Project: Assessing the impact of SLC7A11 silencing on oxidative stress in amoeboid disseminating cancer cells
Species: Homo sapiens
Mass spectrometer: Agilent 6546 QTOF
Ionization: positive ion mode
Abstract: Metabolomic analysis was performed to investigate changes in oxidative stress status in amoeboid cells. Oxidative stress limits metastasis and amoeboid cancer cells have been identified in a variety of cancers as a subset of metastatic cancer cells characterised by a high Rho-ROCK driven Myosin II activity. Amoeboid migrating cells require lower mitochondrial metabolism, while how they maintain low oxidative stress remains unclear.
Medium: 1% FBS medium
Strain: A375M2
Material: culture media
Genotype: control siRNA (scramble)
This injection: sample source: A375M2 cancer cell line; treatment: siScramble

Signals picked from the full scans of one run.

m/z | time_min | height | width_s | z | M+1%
393.006 | 11.08 | 8.8e3 | 12 | - | -
181.095 | 11.08 | 8.4e3 | 7 | - | -
440.143 | 11.10 | 1.7e4 | 10 | 1 | 27
197.007 | 11.10 | 1.0e4 | 13 | - | -
456.174 | 11.10 | 9.3e3 | 5 | - | -
1051.052 | 11.10 | 8.5e3 | 9 | - | -
116.940 | 11.10 | 7.5e3 | 14 | - | -
336.187 | 11.11 | 3.3e4 | 6 | 1 | 20
290.070 | 11.11 | 1.8e4 | 11 | - | -
158.959 | 11.11 | 1.6e4 | 17 | - | -
841.445 | 11.11 | 8.4e3 | 6 | - | -
841.430 | 11.11 | 8.2e3 | 6 | - | -
841.633 | 11.11 | 8.1e3 | 4 | - | -
561.183 | 11.11 | 7.6e3 | 19 | - | -
1051.802 | 11.11 | 7.0e3 | 5 | - | -
214.915 | 11.13 | 4.3e4 | 15 | - | -
337.079 | 11.13 | 2.8e4 | 5 | 1 | 19
118.919 | 11.13 | 2.3e4 | 14 | - | -
1051.292 | 11.13 | 1.2e4 | 6 | - | -
353.043 | 11.13 | 1.0e4 | 13 | - | -
1051.039 | 11.13 | 8.5e3 | 6 | 2 | 103
841.034 | 11.13 | 8.2e3 | 4 | - | -
555.139 | 11.13 | 8.1e3 | 11 | - | -
236.897 | 11.13 | 7.9e3 | 10 | - | -
431.141 | 11.13 | 7.2e3 | 8 | - | -
390.878 | 11.13 | 7.1e3 | 14 | - | -
1051.781 | 11.13 | 6.8e3 | 12 | - | -
196.905 | 11.15 | 3.3e4 | 15 | - | -
273.164 | 11.15 | 1.5e4 | 10 | - | -
375.025 | 11.15 | 1.0e4 | 8 | - | -
890.227 | 11.15 | 6.7e3 | 7 | - | -
911.218 | 11.15 | 6.7e3 | 10 | - | -
889.234 | 11.16 | 1.4e4 | 13 | 1 | 43
211.152 | 11.16 | 8.0e3 | 6 | - | -
549.108 | 11.18 | 1.9e4 | 7 | 1 | 30
102.924 | 11.18 | 8.4e3 | 16 | - | -
1082.556 | 11.18 | 7.3e3 | 5 | - | -
1082.305 | 11.18 | 6.1e3 | 7 | 2 | 83
318.138 | 11.20 | 2.8e4 | 5 | 1 | 20
904.727 | 11.20 | 7.9e3 | 5 | - | -
969.417 | 11.20 | 6.3e3 | 4 | - | -
304.208 | 11.21 | 1.2e4 | 5 | - | -
137.040 | 11.23 | 1.0e4 | 8 | - | -
965.918 | 11.23 | 8.7e3 | 6 | - | -
628.233 | 11.23 | 8.6e3 | 5 | - | -
329.059 | 11.23 | 8.3e3 | 7 | - | -
116.031 | 11.23 | 8.3e3 | 8 | - | -
163.005 | 11.23 | 6.2e3 | 6 | - | -
374.109 | 11.25 | 2.5e4 | 5 | - | -
159.090 | 11.25 | 2.1e4 | 8 | - | -
567.020 | 11.25 | 1.9e4 | 8 | - | -
194.061 | 11.25 | 1.8e4 | 7 | - | -
291.112 | 11.25 | 1.6e4 | 7 | - | -
103.053 | 11.25 | 1.3e4 | 8 | - | -
176.092 | 11.25 | 1.2e4 | 6 | - | -
139.085 | 11.25 | 1.2e4 | 6 | - | -
397.075 | 11.25 | 1.1e4 | 8 | - | -
142.030 | 11.25 | 1.1e4 | 7 | - | -
606.251 | 11.25 | 1.1e4 | 6 | - | -
143.062 | 11.25 | 8.5e3 | 6 | - | -
157.095 | 11.25 | 7.8e3 | 5 | - | -
120.079 | 11.25 | 7.5e3 | 12 | - | -
617.238 | 11.26 | 4.8e4 | 4 | 1 | 41
189.067 | 11.26 | 4.5e4 | 7 | - | -
116.069 | 11.26 | 4.1e4 | 8 | - | -
705.216 | 11.26 | 3.9e4 | 6 | 1 | 37
231.146 | 11.26 | 3.3e4 | 8 | 1 | 19
220.040 | 11.26 | 2.8e4 | 6 | - | -
235.105 | 11.26 | 2.6e4 | 8 | - | -
257.086 | 11.26 | 2.6e4 | 7 | - | -
112.020 | 11.26 | 2.6e4 | 7 | - | -
391.066 | 11.26 | 2.1e4 | 6 | - | -
104.051 | 11.26 | 2.1e4 | 7 | - | -
292.096 | 11.26 | 2.0e4 | 7 | - | -
199.082 | 11.26 | 1.9e4 | 6 | - | -
203.079 | 11.26 | 1.8e4 | 8 | - | -
307.107 | 11.26 | 1.8e4 | 8 | - | -
194.079 | 11.26 | 1.8e4 | 7 | - | -
111.090 | 11.26 | 1.7e4 | 6 | - | -
743.163 | 11.26 | 1.7e4 | 5 | 1 | 37
235.072 | 11.26 | 1.7e4 | 8 | - | -
229.130 | 11.26 | 1.5e4 | 6 | - | -
176.068 | 11.26 | 1.5e4 | 6 | - | -
162.089 | 11.26 | 1.5e4 | 7 | - | -
192.045 | 11.26 | 1.5e4 | 6 | - | -
178.084 | 11.26 | 1.4e4 | 7 | - | -
239.076 | 11.26 | 1.3e4 | 6 | - | -
145.076 | 11.26 | 1.3e4 | 10 | - | -
919.123 | 11.26 | 1.2e4 | 6 | - | -
273.051 | 11.26 | 1.1e4 | 6 | - | -
213.097 | 11.26 | 1.1e4 | 8 | - | -
230.138 | 11.26 | 9.7e3 | 6 | - | -
749.179 | 11.26 | 9.4e3 | 6 | - | -
311.156 | 11.26 | 9.3e3 | 6 | - | -
234.109 | 11.26 | 8.8e3 | 6 | - | -
289.097 | 11.26 | 8.8e3 | 6 | - | -
699.175 | 11.26 | 8.8e3 | 5 | - | -
117.064 | 11.26 | 8.0e3 | 7 | - | -
257.124 | 11.26 | 8.0e3 | 6 | - | -
301.114 | 11.26 | 7.7e3 | 6 | - | -
